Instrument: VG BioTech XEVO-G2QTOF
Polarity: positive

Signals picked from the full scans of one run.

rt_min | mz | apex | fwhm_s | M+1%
6.38 | 634.310 | 1.5e2 | 1 | -
6.38 | 112.517 | 1.4e2 | 2 | -
6.38 | 195.995 | 1.2e2 | 1 | -
6.38 | 153.123 | 3.0e2 | 1 | -
6.38 | 90.506 | 2.2e2 | 1 | -
6.38 | 223.986 | 1.1e2 | 2 | -
6.39 | 133.101 | 1.2e2 | 4 | -
6.39 | 500.259 | 2.7e2 | 3 | -
6.39 | 537.189 | 1.6e2 | 4 | -
6.39 | 219.170 | 1.4e2 | 2 | -
6.39 | 156.993 | 1.2e2 | 2 | -
6.39 | 155.108 | 2.9e2 | 3 | -
6.39 | 295.230 | 1.8e2 | 2 | -
6.39 | 499.234 | 1.7e2 | 2 | -
6.39 | 173.119 | 1.3e2 | 2 | -
6.39 | 130.051 | 1.1e2 | 7 | -
6.40 | 130.008 | 3.4e2 | 5 | -
6.40 | 516.257 | 2.4e2 | 2 | -
6.40 | 544.299 | 2.4e2 | 4 | -
6.40 | 528.297 | 1.9e2 | 3 | -
6.40 | 186.960 | 1.7e2 | 5 | -
6.40 | 459.314 | 1.6e2 | 3 | -
6.40 | 529.299 | 1.3e2 | 2 | -
6.40 | 143.043 | 1.2e2 | 4 | -
6.40 | 483.222 | 1.1e2 | 1 | -
6.40 | 481.229 | 2.2e2 | 3 | -
6.40 | 521.197 | 3.6e2 | 3 | 32
6.40 | 500.269 | 3.2e2 | 3 | -
6.40 | 544.288 | 1.6e2 | 3 | -
6.41 | 743.380 | 2.2e2 | 2 | -
6.41 | 609.164 | 1.7e2 | 4 | -
6.43 | 467.239 | 1.2e2 | 3 | -
6.43 | 514.283 | 1.2e2 | 3 | -
6.44 | 580.325 | 2.6e2 | 5 | 50
6.44 | 186.950 | 1.4e2 | 3 | -
6.44 | 185.153 | 1.4e2 | 2 | -
6.44 | 184.986 | 2.9e2 | 8 | -
6.44 | 139.987 | 2.3e2 | 1 | -
6.44 | 674.232 | 2.2e2 | 1 | -
6.44 | 241.179 | 1.4e2 | 4 | -
6.45 | 154.988 | 1.3e2 | 2 | -
6.45 | 521.178 | 1.1e2 | 1 | -
6.45 | 171.136 | 2.0e2 | 4 | -
6.45 | 1083.193 | 1.2e2 | 1 | -
6.46 | 153.125 | 2.5e2 | 1 | -
6.46 | 594.257 | 1.7e2 | 2 | -
6.46 | 1082.902 | 1.3e2 | 1 | -
6.46 | 159.959 | 1.2e2 | 1 | -
6.46 | 553.252 | 3.0e2 | 4 | -
6.46 | 128.953 | 1.4e2 | 2 | -
6.46 | 742.381 | 2.1e2 | 5 | -
6.46 | 143.038 | 1.9e2 | 1 | -
6.46 | 195.992 | 1.3e2 | 1 | -
6.46 | 135.115 | 1.3e2 | 1 | -
6.46 | 553.264 | 1.2e2 | 3 | -
6.47 | 425.302 | 3.8e2 | 2 | -
6.47 | 171.995 | 1.6e2 | 6 | -
6.47 | 142.127 | 1.2e2 | 1 | -
6.47 | 155.108 | 1.1e2 | 2 | -
6.47 | 535.243 | 2.4e2 | 2 | -
6.47 | 425.311 | 2.4e2 | 3 | -
6.47 | 128.949 | 2.4e2 | 2 | -
6.47 | 295.229 | 2.2e2 | 3 | -
6.47 | 465.238 | 1.9e2 | 1 | -
6.47 | 171.141 | 1.7e2 | 2 | -
6.47 | 530.197 | 3.8e2 | 1 | -
6.47 | 111.522 | 2.4e2 | 6 | -
6.47 | 408.298 | 1.5e2 | 2 | -
6.47 | 163.040 | 1.3e2 | 2 | -
6.48 | 169.976 | 3.4e2 | 4 | -
6.48 | 710.368 | 2.2e2 | 1 | -
6.48 | 197.149 | 1.5e2 | 2 | -
6.48 | 113.017 | 1.5e2 | 1 | -
6.48 | 223.168 | 1.4e2 | 3 | -
6.48 | 149.935 | 1.4e2 | 2 | -
6.48 | 186.952 | 1.9e2 | 2 | -
6.48 | 547.203 | 1.5e2 | 3 | -
6.48 | 190.961 | 1.1e2 | 3 | -
6.49 | 691.357 | 3.8e2 | 1 | -
6.49 | 591.217 | 1.5e2 | 2 | -
6.49 | 143.041 | 1.2e2 | 1 | -
6.49 | 710.400 | 2.2e2 | 2 | -
6.49 | 182.984 | 2.2e2 | 3 | -
6.49 | 709.405 | 2.1e2 | 2 | -
6.49 | 186.982 | 1.6e2 | 3 | -
6.49 | 182.963 | 1.4e2 | 3 | -
6.49 | 225.148 | 1.1e2 | 2 | -
6.50 | 102.032 | 1.7e2 | 2 | -
6.50 | 188.956 | 1.7e2 | 4 | -
6.50 | 590.205 | 2.3e2 | 1 | -
6.50 | 185.154 | 1.5e2 | 3 | -
6.51 | 425.299 | 2.1e2 | 1 | -
6.51 | 91.503 | 1.2e2 | 7 | -
6.52 | 130.007 | 3.6e2 | 7 | -
6.52 | 184.985 | 3.3e2 | 3 | -
6.52 | 139.988 | 3.0e2 | 1 | -
6.52 | 692.377 | 1.7e2 | 1 | -
6.52 | 148.061 | 1.6e2 | 1 | -
6.52 | 224.162 | 2.3e2 | 2 | -
6.52 | 223.988 | 1.8e2 | 3 | -
6.52 | 195.993 | 1.2e2 | 2 | -
6.52 | 407.304 | 1.1e2 | 1 | -
6.52 | 130.963 | 1.7e2 | 2 | -
6.52 | 449.120 | 1.5e2 | 2 | -
6.52 | 90.506 | 2.2e2 | 5 | -
6.52 | 565.227 | 1.6e2 | 2 | -
6.52 | 199.991 | 1.4e2 | 2 | -
6.52 | 197.155 | 1.4e2 | 1 | -
6.53 | 113.963 | 1.2e2 | 2 | -
6.53 | 111.518 | 1.6e2 | 2 | -
6.53 | 470.309 | 1.1e2 | 3 | -
6.54 | 470.298 | 2.3e2 | 2 | -
6.54 | 491.217 | 2.1e2 | 2 | -
6.54 | 171.137 | 1.8e2 | 2 | -
6.54 | 154.991 | 1.5e2 | 3 | -
6.54 | 275.608 | 1.1e2 | 2 | -
6.54 | 223.166 | 1.7e2 | 3 | -
6.54 | 253.176 | 1.6e2 | 2 | -
6.54 | 112.519 | 1.6e2 | 1 | -
6.55 | 147.931 | 1.2e2 | 1 | -
6.55 | 566.220 | 1.2e2 | 1 | -
6.56 | 565.207 | 3.3e2 | 3 | -
6.56 | 171.143 | 1.2e2 | 3 | -
6.56 | 128.951 | 2.1e2 | 3 | -
6.56 | 186.982 | 1.9e2 | 6 | -
6.56 | 186.956 | 1.8e2 | 3 | -
6.56 | 142.122 | 1.7e2 | 2 | -
6.56 | 148.059 | 1.2e2 | 2 | -
6.57 | 156.989 | 1.7e2 | 1 | -
6.57 | 153.127 | 2.3e2 | 4 | -
6.57 | 111.522 | 2.4e2 | 5 | -
6.57 | 188.959 | 1.4e2 | 8 | -
6.57 | 295.222 | 1.2e2 | 2 | -
6.57 | 141.957 | 1.2e2 | 3 | -
6.58 | 143.040 | 2.2e2 | 1 | -
6.58 | 149.930 | 1.8e2 | 4 | -
6.58 | 187.128 | 1.6e2 | 1 | -
6.59 | 293.207 | 1.2e2 | 4 | -
6.59 | 102.012 | 2.6e2 | 5 | -
6.59 | 223.991 | 1.3e2 | 3 | -
6.62 | 544.221 | 3.3e2 | 5 | -
6.62 | 224.163 | 3.0e2 | 5 | -
6.62 | 1083.176 | 1.5e2 | 5 | -
6.62 | 195.992 | 1.4e2 | 6 | -
6.63 | 556.254 | 3.1e2 | 3 | -
6.63 | 163.038 | 2.2e2 | 8 | -
6.63 | 130.966 | 2.0e2 | 9 | -
6.63 | 450.201 | 1.2e2 | 5 | -
6.64 | 316.108 | 2.6e2 | 3 | -
6.64 | 326.591 | 1.5e2 | 5 | -
6.65 | 568.230 | 1.7e2 | 3 | -
6.65 | 836.434 | 1.2e2 | 4 | -
6.66 | 535.227 | 2.2e2 | 3 | -
6.66 | 224.158 | 1.4e2 | 5 | -
6.66 | 836.414 | 1.7e2 | 7 | -
6.66 | 156.987 | 1.1e2 | 4 | -
6.67 | 566.151 | 1.5e2 | 4 | -
6.67 | 837.407 | 1.3e2 | 3 | -
6.68 | 163.043 | 1.3e2 | 3 | -
6.68 | 130.006 | 1.7e2 | 3 | -
6.68 | 182.984 | 1.4e2 | 7 | -
6.69 | 224.164 | 2.9e2 | 2 | -
6.70 | 836.437 | 1.9e2 | 2 | -
6.70 | 139.991 | 1.9e2 | 4 | -
6.70 | 190.957 | 1.8e2 | 1 | -
6.70 | 182.962 | 1.6e2 | 1 | -
6.70 | 139.111 | 1.8e2 | 1 | -
6.70 | 171.148 | 1.1e2 | 2 | -
6.71 | 142.123 | 2.0e2 | 1 | -
6.71 | 163.036 | 1.9e2 | 1 | -
6.71 | 192.141 | 1.4e2 | 3 | -
6.71 | 223.984 | 1.5e2 | 1 | -
6.71 | 199.171 | 2.0e2 | 3 | -
6.72 | 110.019 | 3.3e2 | 7 | -
6.72 | 190.958 | 1.6e2 | 2 | -
6.72 | 128.953 | 1.8e2 | 1 | -
6.72 | 295.226 | 1.7e2 | 5 | -
6.72 | 90.502 | 1.3e2 | 2 | -
6.73 | 186.953 | 2.1e2 | 1 | -
6.73 | 102.012 | 1.6e2 | 2 | -
6.73 | 167.145 | 1.3e2 | 2 | -
6.73 | 130.049 | 1.9e2 | 1 | -
6.74 | 186.958 | 1.6e2 | 1 | -
6.74 | 495.200 | 1.9e2 | 4 | -
6.74 | 503.219 | 1.2e2 | 4 | -
6.75 | 169.977 | 2.5e2 | 6 | -
6.75 | 493.194 | 1.8e2 | 2 | -
6.75 | 224.168 | 3.0e2 | 4 | -
6.75 | 558.246 | 1.1e2 | 6 | -
6.75 | 293.213 | 1.8e2 | 4 | -
6.75 | 188.956 | 1.7e2 | 4 | -
6.75 | 142.121 | 1.7e2 | 4 | -
6.75 | 154.990 | 1.1e2 | 5 | -
6.78 | 130.965 | 1.9e2 | 3 | -
6.78 | 143.041 | 1.6e2 | 3 | -
6.78 | 586.281 | 1.4e2 | 3 | -
6.78 | 128.948 | 1.3e2 | 5 | -
6.78 | 112.519 | 1.7e2 | 9 | -
6.78 | 141.983 | 1.4e2 | 3 | -
6.79 | 90.505 | 2.3e2 | 3 | -
